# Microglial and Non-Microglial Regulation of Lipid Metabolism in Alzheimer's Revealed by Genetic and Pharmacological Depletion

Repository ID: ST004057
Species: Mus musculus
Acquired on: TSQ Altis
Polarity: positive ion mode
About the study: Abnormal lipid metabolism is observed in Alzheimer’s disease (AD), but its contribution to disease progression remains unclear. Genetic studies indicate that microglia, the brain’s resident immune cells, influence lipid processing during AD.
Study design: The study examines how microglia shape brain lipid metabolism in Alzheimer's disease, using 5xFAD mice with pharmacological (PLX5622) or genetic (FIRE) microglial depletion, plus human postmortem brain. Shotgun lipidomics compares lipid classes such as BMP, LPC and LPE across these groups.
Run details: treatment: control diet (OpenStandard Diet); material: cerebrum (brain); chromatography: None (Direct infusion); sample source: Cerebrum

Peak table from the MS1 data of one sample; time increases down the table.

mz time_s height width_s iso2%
733.5 355 2.5e6 4 -
732.5 355 1.8e6 5 -
827.9 355 6.0e5 8 -
897.3 355 3.9e5 9 -
953.8 355 3.8e5 41 -
977.3 355 3.2e5 10 -
875.7 356 5.3e5 69 -
858.0 356 5.0e5 17 -
920.9 356 4.1e5 30 -
924.8 356 4.1e5 38 -
908.8 356 4.0e5 22 -
889.5 356 3.9e5 34 -
975.7 356 3.8e5 316 -
968.6 356 3.7e5 52 -
952.0 356 3.2e5 28 -
986.6 356 3.2e5 26 -
715.6 357 9.7e5 27 -
855.5 357 5.5e5 48 -
964.0 357 3.8e5 35 -
974.1 357 3.1e5 10 -
703.5 358 8.6e5 8 -
678.4 358 7.6e5 48 -
842.0 358 3.8e5 11 -
903.0 358 3.8e5 10 -
993.6 358 3.1e5 35 -
713.5 359 9.1e5 342 -
687.8 359 7.4e5 10 -
839.3 359 6.2e5 10 -
906.5 359 4.5e5 22 -
942.3 359 4.1e5 15 -
948.9 359 4.1e5 19 -
962.0 359 3.2e5 15 -
966.3 359 3.0e5 32 -
725.4 360 2.9e6 10 -
728.6 360 1.4e6 15 -
723.4 360 1.3e6 304 -
706.5 360 8.6e5 53 -
714.5 360 6.7e5 38 -
731.9 360 6.6e5 5 -
857.5 360 5.8e5 18 -
779.3 360 5.2e5 6 -
828.3 360 5.2e5 27 -
976.9 360 4.3e5 8 -
916.6 360 4.0e5 27 -
951.7 360 3.8e5 9 -
889.0 361 3.6e5 12 -
860.9 361 3.2e5 7 -
721.4 362 7.8e5 55 -
831.9 362 5.1e5 7 -
884.4 362 4.9e5 28 -
837.0 362 4.3e5 6 -
936.6 362 3.8e5 34 -
646.4 362 9.3e5 348 -
747.1 362 7.3e5 10 -
829.0 362 5.2e5 10 -
866.9 362 4.8e5 20 -
879.9 362 4.5e5 8 -
897.3 362 2.7e5 5 -
649.4 363 8.7e5 55 -
878.7 363 4.3e5 66 -
885.0 363 4.0e5 10 -
971.9 363 3.6e5 47 -
998.6 363 3.1e5 5 -
955.7 364 1.2e6 3 -
947.5 364 3.6e5 26 -
983.7 364 3.6e5 34 -
934.3 364 2.9e5 15 -
752.6 365 1.0e6 34 -
700.5 365 9.3e5 316 -
663.1 365 7.0e5 6 -
710.8 365 6.3e5 8 -
915.2 365 3.8e5 18 -
912.4 365 3.5e5 8 -
971.3 365 3.4e5 24 -
870.9 366 3.9e5 7 -
979.7 366 3.9e5 40 -
969.0 366 3.5e5 39 -
967.2 366 3.4e5 10 -
910.1 366 3.4e5 24 -
933.8 366 3.4e5 17 -
974.1 366 3.0e5 10 -
953.3 366 2.9e5 7 -
913.2 366 4.4e5 5 -
882.4 366 4.3e5 21 -
811.0 367 6.5e5 6 -
648.7 367 6.0e5 6 -
862.8 367 3.9e5 10 -
985.2 367 3.9e5 14 -
977.6 367 3.7e5 26 -
904.9 367 3.7e5 14 -
870.0 367 3.7e5 20 -
932.5 367 3.4e5 33 -
959.1 367 3.2e5 8 -
722.5 368 6.9e5 46 -
728.4 368 6.3e5 20 -
876.1 368 3.7e5 6 -
957.3 368 3.5e5 10 -
773.6 369 2.6e6 3 -
772.6 369 1.8e6 7 -
779.6 369 1.1e6 54 -
657.0 369 8.7e5 14 -
847.4 369 5.7e5 12 -
892.7 369 4.8e5 38 -
823.1 369 4.8e5 10 -
935.7 369 4.5e5 12 -
981.1 369 3.7e5 6 -
998.9 369 3.6e5 18 -
980.0 369 3.5e5 15 -
976.5 369 3.3e5 14 -
993.1 369 3.3e5 11 -
625.4 370 1.2e6 38 -
705.2 370 6.8e5 14 -
729.1 370 6.7e5 7 -
824.5 370 5.9e5 25 -
858.1 370 4.8e5 13 -
845.0 370 4.8e5 17 -
895.8 370 4.7e5 16 -
963.1 370 4.2e5 30 -
928.7 370 4.1e5 18 -
938.6 370 4.0e5 14 -
997.4 370 3.6e5 26 -
960.4 370 3.5e5 18 -
912.0 370 3.5e5 10 -
934.7 370 3.4e5 15 -
948.5 370 3.3e5 12 -
906.2 370 3.2e5 10 -
979.2 370 3.0e5 22 -
830.1 370 4.8e5 7 -
826.9 370 4.3e5 15 -
877.4 370 3.9e5 12 -
985.9 370 3.6e5 56 -
875.3 371 4.2e5 14 -
889.6 371 3.9e5 47 -
965.7 371 3.9e5 42 -
665.7 372 4.7e5 7 -
862.5 372 4.2e5 32 -
946.6 372 4.2e5 45 -
963.6 372 4.2e5 26 -
949.5 372 4.0e5 21 -
931.7 372 3.8e5 9 -
976.0 372 3.7e5 21 -
974.6 372 3.7e5 30 -
868.2 372 3.5e5 14 -
880.3 372 3.4e5 14 -
945.2 372 3.2e5 29 -
844.5 373 5.3e5 34 -
876.8 373 3.9e5 17 -
990.9 374 3.1e5 38 -
699.2 374 7.1e5 5 -
927.6 374 4.6e5 53 -
804.6 375 2.0e6 6 -
950.5 375 3.2e5 16 -
747.0 376 5.1e5 10 -
920.5 376 4.1e5 40 -
894.5 376 4.1e5 11 -
973.5 376 3.9e5 10 -
865.1 376 3.4e5 6 -
882.1 376 3.4e5 16 -
949.0 376 3.2e5 34 -
951.5 376 3.1e5 10 -
975.1 376 2.9e5 19 -
658.0 377 6.6e5 3 -
861.3 377 5.1e5 20 -
876.6 377 4.6e5 58 -
891.6 377 4.5e5 15 -
902.0 377 4.5e5 7 -
868.8 377 4.2e5 12 -
845.1 377 4.1e5 6 -
983.3 377 3.7e5 30 -
922.5 377 3.4e5 13 -
992.6 377 3.1e5 19 -
916.1 377 3.0e5 8 -
943.2 377 2.8e5 6 -
723.5 378 1.1e6 30 -
673.4 378 1.0e6 10 -
665.3 378 8.7e5 79 -
702.5 378 7.3e5 325 -
831.6 378 7.1e5 51 -
751.8 378 6.6e5 8 -
884.7 378 4.5e5 29 -
907.7 378 3.6e5 28 -
938.8 378 3.6e5 14 -
962.7 378 3.0e5 12 -
687.5 378 2.5e6 4 -
688.5 378 1.8e6 3 -
720.5 378 7.2e5 73 -
706.3 378 7.1e5 10 -
728.5 378 6.7e5 26 -
843.6 378 5.3e5 50 -
745.1 378 5.3e5 9 -
847.2 378 5.2e5 8 -
824.9 378 5.0e5 8 -
898.7 378 5.0e5 31 -
933.5 378 4.3e5 17 -
853.3 378 4.2e5 15 -
926.3 378 3.5e5 11 -
888.1 378 3.4e5 11 -
950.9 378 3.1e5 35 -
876.0 378 3.1e5 9 -
707.1 379 6.7e5 9 -
